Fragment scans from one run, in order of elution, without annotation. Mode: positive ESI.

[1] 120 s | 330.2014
268.743 3
230.143 3
207.127 54
166.099 12
165.114 52
149.062 100
148.088 6
125.092 3
125.072 4
124.089 41
105.035 4
83.062 3
82.968 2
77.075 2

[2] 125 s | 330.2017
208.129 4
207.124 76
196.178 4
172.153 4
166.099 11
165.113 40
149.060 100
148.088 12
124.087 52
114.115 3

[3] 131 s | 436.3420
402.776 4
250.064 4
231.903 4
213.882 4
167.036 21
150.029 15
149.023 100
109.863 3

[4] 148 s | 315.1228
232.931 4
150.063 14
149.060 100
105.035 20

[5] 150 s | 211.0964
200.921 4
181.104 9
150.065 10
149.062 83
120.082 12
119.087 5
117.998 4
109.066 4
105.034 57
99.988 9
99.046 10
95.051 10
91.055 100
83.023 9

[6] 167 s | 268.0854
264.087 6
263.080 46
246.076 10
245.070 100
228.066 3
227.059 44
189.046 3
171.034 4
105.035 9
99.045 2
95.087 3
81.071 2

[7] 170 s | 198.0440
193.042 51
175.031 100
158.964 27
158.005 16
157.020 12
153.956 16
146.963 42
140.049 32
135.946 22
128.953 59
125.004 22
106.994 12
100.077 33
95.051 14

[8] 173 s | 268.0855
264.087 4
263.080 46
246.077 12
245.069 100
245.047 7
244.888 4
242.856 3
228.065 5
227.062 40
191.109 3
171.035 5
105.035 4
95.087 3
81.071 3

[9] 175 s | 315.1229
232.932 5
150.063 11
149.060 100
105.035 18

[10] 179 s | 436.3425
223.264 4
223.035 4
204.004 4
181.865 4
167.036 22
167.023 4
150.028 13
149.023 100

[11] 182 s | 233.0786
233.082 63
229.999 23
228.964 8
211.987 8
210.954 27
206.979 43
193.933 9
188.971 27
186.187 9
176.940 8
117.998 88
99.988 100
88.023 21
84.961 29

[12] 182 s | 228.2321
228.232 100
189.116 4
187.004 3
181.953 4
177.021 4
170.985 2
163.942 11
162.009 2
148.089 6
109.102 4
100.139 2
95.051 3
93.071 3
84.961 3

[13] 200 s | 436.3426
328.379 3
167.036 16
150.028 11
149.023 100
127.066 3

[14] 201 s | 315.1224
232.931 5
150.063 12
149.060 100
105.035 19

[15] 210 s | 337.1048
337.104 100
296.155 4
237.116 3
166.046 2
149.073 11
94.925 2

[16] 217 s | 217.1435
217.147 92
197.014 20
194.946 47
190.966 22
172.953 80
154.943 20
153.130 50
135.119 100
107.087 16
105.035 42
97.066 20
95.087 15
93.071 13
81.071 12

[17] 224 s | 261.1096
261.109 100
216.201 5
175.030 12
149.024 17
90.978 30

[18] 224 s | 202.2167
202.217 100
163.002 3
139.982 22
137.989 3
132.971 4
125.097 3
116.967 3
109.103 2
84.961 6

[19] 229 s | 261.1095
261.109 100
214.220 52
175.030 7
149.025 13
130.902 4
122.083 4
90.978 23
84.961 6

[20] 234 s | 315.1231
232.932 4
150.063 11
149.060 100
105.035 16

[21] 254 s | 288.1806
256.942 7
255.920 6
226.184 6
220.938 40
166.097 54
165.115 10
158.966 9
158.817 6
124.089 60
90.977 100

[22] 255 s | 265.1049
265.109 100
231.141 6
220.909 10
137.924 5
85.066 5
81.071 5

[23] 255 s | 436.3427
314.194 6
215.984 7
167.036 20
150.028 10
149.023 100
137.923 5
128.965 5
102.026 5
86.098 7

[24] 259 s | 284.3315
284.331 100
253.089 7
240.231 13
240.213 2
239.152 4
109.103 2
89.061 2

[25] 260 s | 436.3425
393.206 6
218.168 5
207.966 5
167.036 21
150.029 11
149.023 100

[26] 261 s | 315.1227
232.931 4
150.065 11
149.060 100
105.035 20

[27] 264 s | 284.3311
284.331 100
253.090 3
250.746 2
240.232 26
239.975 1
170.824 2
170.193 2
150.074 2
141.853 1
133.087 2
97.103 1
95.896 1
89.061 3
82.946 1

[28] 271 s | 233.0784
233.078 99
229.998 9
211.987 9
206.979 52
188.970 14
144.818 6
139.897 7
136.010 7
117.998 58
99.987 100
96.969 7
96.943 7
88.023 14
84.961 7

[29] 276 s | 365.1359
365.135 100
224.943 29
206.931 16
173.003 7
148.153 7
138.119 7
90.978 8

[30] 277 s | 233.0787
233.079 78
211.986 14
206.982 41
193.124 14
188.971 32
159.119 6
152.117 6
136.010 22
117.998 67
113.061 6
99.987 100
88.023 12

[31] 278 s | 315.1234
150.065 12
149.060 100
105.035 19

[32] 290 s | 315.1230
150.063 13
149.060 100
105.035 21

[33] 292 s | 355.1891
355.189 100
309.904 10
308.905 21
300.136 8
299.127 38
288.922 6
285.115 9
281.120 8
220.938 23
213.144 7
191.109 7
164.086 25
163.076 5
90.978 42

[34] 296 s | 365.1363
179.948 100

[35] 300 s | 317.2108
317.210 100
301.182 7
273.187 8
271.210 24
271.181 6
270.279 46
201.167 15
163.114 17
150.065 6
149.061 6
121.103 8
109.103 6
107.087 6
88.077 16

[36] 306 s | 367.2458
367.244 100
327.197 8
322.248 14
321.240 55
119.087 4
111.912 4
95.087 4
81.071 4

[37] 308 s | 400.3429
400.342 95
355.192 8
309.187 3
297.303 8
296.295 15
285.262 19
284.258 77
255.292 2
247.102 2
173.139 15
172.133 100
147.067 2
116.072 4

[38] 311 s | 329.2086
289.158 15
285.190 19
269.272 22
268.264 100
239.115 9
208.130 6
207.124 95
171.014 32
166.100 7
165.116 59
148.089 15
124.089 66
95.087 19
81.071 6

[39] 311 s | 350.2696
333.209 5
311.196 14
309.187 19
309.155 5
306.220 22
305.211 100
305.179 8
287.206 20
247.173 5
245.194 6
159.119 6
107.086 7
95.087 5
81.071 7

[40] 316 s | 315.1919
315.191 70
269.194 3
187.114 2
150.063 11
149.060 100
109.102 4
106.088 7
105.034 14
88.077 4

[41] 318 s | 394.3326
394.329 100
355.192 3
353.182 4
349.238 5
340.841 3
303.233 4
287.203 4
211.895 3
150.028 3
95.086 3
93.071 3
75.110 2

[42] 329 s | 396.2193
373.191 5
356.196 24
355.192 74
353.176 7
338.185 29
337.182 100
336.176 8
335.167 36
333.150 6
327.162 7
309.151 7
271.153 5
121.065 8
89.060 5

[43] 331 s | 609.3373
464.187 21
421.983 22
184.893 19
184.075 34
133.087 28
89.061 100
89.056 22

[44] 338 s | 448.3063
376.220 22
375.216 67
357.207 5
329.211 10
320.157 15
319.154 64
302.152 5
301.143 23
283.132 10
273.148 21
257.190 17
202.131 16
201.127 100
145.065 33

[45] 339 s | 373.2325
373.232 21
329.244 6
328.230 27
327.227 100
201.127 2
90.977 59

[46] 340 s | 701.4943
374.235 21
373.232 96
351.249 2
328.230 21
327.227 100
90.977 46

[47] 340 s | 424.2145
378.216 3
365.211 3
357.204 3
356.196 26
355.193 85
353.177 6
339.191 4
338.185 27
337.182 100
336.177 8
335.167 35
333.152 5
189.008 3
89.061 3

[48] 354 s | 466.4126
450.395 6
449.382 17
447.355 4
240.154 4
239.149 34
177.115 10
151.098 5
133.088 58
97.102 5
95.087 6
89.061 100
85.103 20
85.077 11
83.087 6

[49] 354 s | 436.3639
391.349 30
349.194 10
227.204 6
223.120 6
195.126 62
177.007 6
151.097 9
149.025 13
133.088 40
107.072 8
95.087 7
89.060 100
85.103 26
85.098 6

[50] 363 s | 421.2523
377.226 11
376.221 15
375.219 46
359.211 16
358.210 27
357.208 100
355.192 22
339.204 18
338.191 10
337.182 21
335.166 20
189.008 12
174.992 10
149.025 8

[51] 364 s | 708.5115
665.462 7
664.457 29
663.453 44
608.394 32
607.391 54
552.332 28
551.328 56
496.269 43
495.266 100
440.206 18
439.203 53
384.144 7
383.140 25
327.078 9

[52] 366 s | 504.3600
460.309 7
459.310 20
404.246 15
403.240 46
391.104 6
348.181 36
347.176 100
321.108 5
292.122 9
291.114 52
282.204 5
235.055 28
112.089 7
87.093 6

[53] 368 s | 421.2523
377.223 16
376.223 10
375.226 42
359.214 17
358.212 32
357.209 100
355.198 19
339.202 9
337.187 19
336.175 8
335.172 21
189.007 8
173.012 8
85.102 9

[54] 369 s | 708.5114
664.458 28
663.453 40
609.413 9
608.391 28
607.391 58
553.346 7
552.332 31
551.328 53
497.283 7
496.269 48
495.265 100
440.207 18
439.203 60
383.140 29

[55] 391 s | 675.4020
228.899 3
226.900 100
226.879 5
146.933 19
98.985 26

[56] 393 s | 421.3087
421.310 100
367.261 1
366.252 5
365.247 20
357.214 1
338.786 1
315.251 1
310.192 1
309.191 6
269.870 1
253.124 1
195.126 1
89.061 1
85.077 1

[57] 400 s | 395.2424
395.242 100
350.242 11
349.241 33
349.199 8
334.765 6
303.232 7
230.834 5
200.015 6
112.089 10
95.087 5
90.976 5
85.077 7
85.066 7

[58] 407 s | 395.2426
395.241 100
350.241 9
349.234 45
349.196 9
110.072 9
109.102 6
96.051 5

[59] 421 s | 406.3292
406.330 100
361.333 21
360.324 76
308.037 7
151.099 6
115.921 6
85.077 12

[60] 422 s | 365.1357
365.135 100
325.184 6
303.234 6
131.015 4
116.068 4

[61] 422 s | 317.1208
317.120 100
301.184 5
140.920 3
101.938 2
95.080 2
82.946 3
80.949 6

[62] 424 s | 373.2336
373.237 39
328.235 27
327.227 100
286.180 6
178.202 6
110.072 6
97.879 5
90.977 65
79.964 5

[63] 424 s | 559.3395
336.095 3
335.089 19
281.029 5
280.030 13
279.027 100
279.000 6
223.971 4
222.964 61
204.957 6
127.023 4
95.050 2

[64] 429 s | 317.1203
317.120 100
181.950 2
151.099 4
149.061 2
110.073 2
91.030 2
90.978 3
87.093 2
85.077 2
82.946 3
80.949 13

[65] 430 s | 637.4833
621.489 10
620.478 62
619.472 100
581.430 11
563.414 21
433.279 22
349.222 24
295.174 25
293.157 20
237.115 10
233.190 85
219.104 11
191.108 17
177.129 12

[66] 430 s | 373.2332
373.238 17
328.236 28
327.226 100
195.201 4
141.841 4
112.088 5
90.977 58
83.087 4

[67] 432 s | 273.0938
273.094 100
233.078 4
232.073 6
230.141 4
176.009 7
174.011 10
167.008 4
165.008 15
163.100 4
150.105 11
148.088 4
146.999 4
136.089 7
110.073 7

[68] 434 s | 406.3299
406.328 100
361.332 21
360.323 71
184.891 6
90.978 5

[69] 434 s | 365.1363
365.135 100
307.274 3
303.237 13
243.102 5
186.973 3
184.890 4
90.977 4

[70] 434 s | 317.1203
317.120 100
192.205 2
90.978 3
82.946 9
80.948 20

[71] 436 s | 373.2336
373.236 30
328.236 25
327.227 100
327.192 6
296.343 4
239.076 3
204.173 3
186.924 3
124.843 4
90.977 78
87.093 6

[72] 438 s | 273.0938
273.094 100
233.079 3
230.143 3
203.145 3
201.166 3
174.011 9
167.009 6
165.011 9
150.105 11
148.088 3
146.999 6
124.088 6
110.073 3
109.078 6

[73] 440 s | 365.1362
365.135 100
303.235 6
184.891 6
162.999 4
129.988 3
110.072 4
90.978 4
83.062 4

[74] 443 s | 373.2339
373.236 23
329.247 3
328.229 23
327.227 100
327.193 6
200.820 3
100.054 2
90.977 62

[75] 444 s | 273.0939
273.094 100
256.267 3
232.072 5
188.095 2
176.009 5
174.009 9
167.008 3
165.010 6
150.105 7
136.088 3
124.088 3
112.088 2
110.072 3
80.949 5

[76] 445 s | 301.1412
301.145 78
241.239 21
240.232 100
209.138 5
174.878 7
119.061 5
107.968 6
80.949 10

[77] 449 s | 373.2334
373.236 29
365.802 3
352.763 4
328.231 24
327.227 100
327.193 6
274.056 3
90.977 71
80.007 3
80.002 4

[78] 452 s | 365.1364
365.136 100
359.434 4
305.801 3
303.239 4
290.885 4
244.163 4
214.046 4
184.891 8
111.081 3
110.072 4
105.035 4

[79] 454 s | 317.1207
317.120 100
141.825 2
110.073 3
109.077 2
103.106 2
90.978 10
82.946 14
80.948 28

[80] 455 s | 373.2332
373.235 25
335.067 3
328.230 26
327.227 100
158.966 4
97.057 3
93.902 3
91.982 3
90.977 76

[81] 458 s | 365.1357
365.135 100
340.008 4
229.867 3
184.891 7
171.916 3
161.021 3
122.869 3
90.978 6

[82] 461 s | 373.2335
373.237 18
329.244 3
328.230 26
327.227 100
327.192 6
209.138 2
90.977 70

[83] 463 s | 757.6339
757.629 100
277.077 4
216.923 4
175.134 4
158.966 3
117.093 15
111.082 6
109.103 4
99.082 4
95.087 7
90.978 4
81.071 5

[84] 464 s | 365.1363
365.138 100
268.066 11
246.220 4
243.102 3
204.769 3
203.055 9
184.889 27
162.999 4
160.970 7
158.965 6
92.982 7
90.977 40
82.946 4
80.949 9

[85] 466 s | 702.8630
430.913 6
362.926 20
294.939 6
227.955 4
226.951 100
158.964 48
90.977 37

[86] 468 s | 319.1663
319.166 100
280.074 1
278.140 3
274.860 2
252.876 6
213.116 2
184.889 45
184.866 2
182.897 2
149.073 2
107.061 1
90.978 2
80.949 1

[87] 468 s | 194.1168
194.120 100
172.977 45
167.972 19
155.975 23
149.961 54
143.975 17
135.044 54
131.974 28
131.951 28
126.972 26
125.964 40
119.951 17
113.964 51
83.930 14

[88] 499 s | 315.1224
150.065 12
149.060 100
105.035 18

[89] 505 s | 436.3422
306.202 3
167.036 13
166.167 3
150.028 11
149.023 100
103.930 3

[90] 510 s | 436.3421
401.299 3
291.350 4
167.036 18
167.024 3
150.029 15
149.025 100
140.830 3
130.049 3
87.966 4
75.087 3

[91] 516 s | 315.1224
150.063 15
149.060 100
105.035 20

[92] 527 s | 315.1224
150.063 13
149.060 100
105.035 21

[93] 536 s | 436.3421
406.954 4
248.905 4
167.036 18
150.028 13
149.023 100

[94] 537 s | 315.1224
150.065 13
149.060 100
105.035 21

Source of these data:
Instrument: Q Exactive
Study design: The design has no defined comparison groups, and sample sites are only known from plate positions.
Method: Q Exactive, data-dependent MS/MS
Run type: blank
Project: Wide MS Course Human Habitat Group 1
